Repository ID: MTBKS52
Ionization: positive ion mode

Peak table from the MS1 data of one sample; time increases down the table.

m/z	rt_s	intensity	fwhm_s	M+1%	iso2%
169.974	614	1.1e1	3	-	-
1032.511	615	2.9e1	5	-	-
732.291	615	2.5e1	3	-	-
660.362	616	3.8e1	6	-	-
705.324	616	3.7e1	4	-	-
367.644	616	2.6e1	3	-	-
277.224	616	1.7e1	5	-	-
705.857	616	1.3e1	5	-	-
111.120	616	1.2e1	2	-	-
115.964	616	2.2e1	5	-	-
143.957	616	1.7e1	5	-	-
365.639	616	1.4e1	2	-	-
346.298	617	6.7e1	4	-	-
1032.527	618	3.3e1	6	-	-
295.227	618	1.3e1	7	-	-
159.972	618	1.2e1	3	-	-
381.257	619	5.9e1	7	-	-
135.116	619	5.2e1	5	-	-
107.086	619	1.3e1	5	-	-
360.309	619	4.7e1	4	-	-
376.302	619	3.7e1	4	-	-
154.984	619	1.7e1	3	-	-
253.211	619	1.6e1	2	-	-
169.977	619	1.2e1	3	-	-
376.307	620	3.9e1	8	-	-
405.341	620	2.4e1	8	-	-
121.101	620	1.2e1	4	-	-
733.294	621	4.2e1	5	-	-
141.964	621	3.7e1	6	-	-
286.120	621	1.6e1	3	-	-
113.965	621	5.6e1	72	-	-
368.148	622	6.4e1	9	-	-
515.316	622	5.5e1	3	-	-
569.229	622	3.8e1	7	-	-
708.389	622	2.5e1	4	-	-
568.229	622	2.2e1	7	-	-
1043.478	622	2.1e1	4	-	-
702.352	622	2.0e1	5	-	-
285.119	622	1.7e1	4	-	-
1371.741	622	1.2e1	3	-	-
677.370	622	6.2e1	5	39	-
706.849	622	2.6e1	4	-	-
715.321	622	2.4e1	4	-	-
1042.502	622	2.0e1	4	-	-
779.281	622	1.9e1	5	-	-
369.143	623	1.6e1	5	-	-
154.991	623	1.8e1	7	-	-
111.520	624	2.5e1	36	-	-
141.960	624	3.6e1	4	-	-
429.178	624	1.5e1	3	-	-
186.960	625	4.3e1	4	-	-
139.990	625	2.9e1	11	-	-
191.175	625	1.4e1	6	-	-
112.521	625	1.4e1	6	-	-
341.262	626	2.2e1	4	-	-
112.516	628	1.8e1	9	-	-
492.268	628	3.6e1	6	-	-
111.982	628	2.1e1	14	-	-
450.201	629	1.4e1	5	-	-
469.134	629	1.7e1	6	-	-
130.008	630	1.3e1	12	-	-
113.015	631	1.3e1	6	-	-
492.270	631	6.3e1	4	-	-
139.988	631	2.7e1	4	-	-
452.236	632	4.8e1	4	-	-
141.957	632	2.9e1	3	-	-
677.364	632	2.1e1	4	39	-
498.316	632	1.7e1	5	-	-
701.342	632	4.6e1	5	-	-
617.238	632	3.6e1	4	33	-
659.355	632	3.3e1	5	-	-
515.314	632	3.1e1	6	-	-
702.335	632	2.3e1	4	-	-
182.970	632	1.6e1	4	-	-
625.793	633	1.9e1	3	-	-
293.210	633	2.7e1	4	-	-
595.277	634	3.4e1	4	-	-
460.274	634	1.4e1	5	-	-
112.964	634	1.1e1	10	-	-
368.648	635	1.6e1	5	-	-
154.995	636	1.9e1	7	-	-
366.145	637	4.4e1	4	-	-
1406.647	637	1.6e1	3	-	-
294.210	637	1.2e1	5	-	-
572.231	637	1.2e1	5	-	-
704.815	638	6.5e1	5	-	-
722.427	638	4.9e1	3	-	-
368.142	638	6.5e1	5	-	-
1152.640	638	4.7e1	4	-	-
715.326	638	4.1e1	4	-	-
677.373	638	4.1e1	6	59	-
1044.011	638	3.7e1	2	100	-
707.861	638	1.9e1	3	-	-
779.293	638	1.6e1	4	-	-
665.277	638	1.2e1	4	-	-
595.288	639	6.7e1	3	-	-
243.211	639	3.4e1	6	-	-
458.265	639	1.8e1	5	-	-
726.276	639	1.4e1	7	-	-
577.278	639	4.1e1	6	-	-
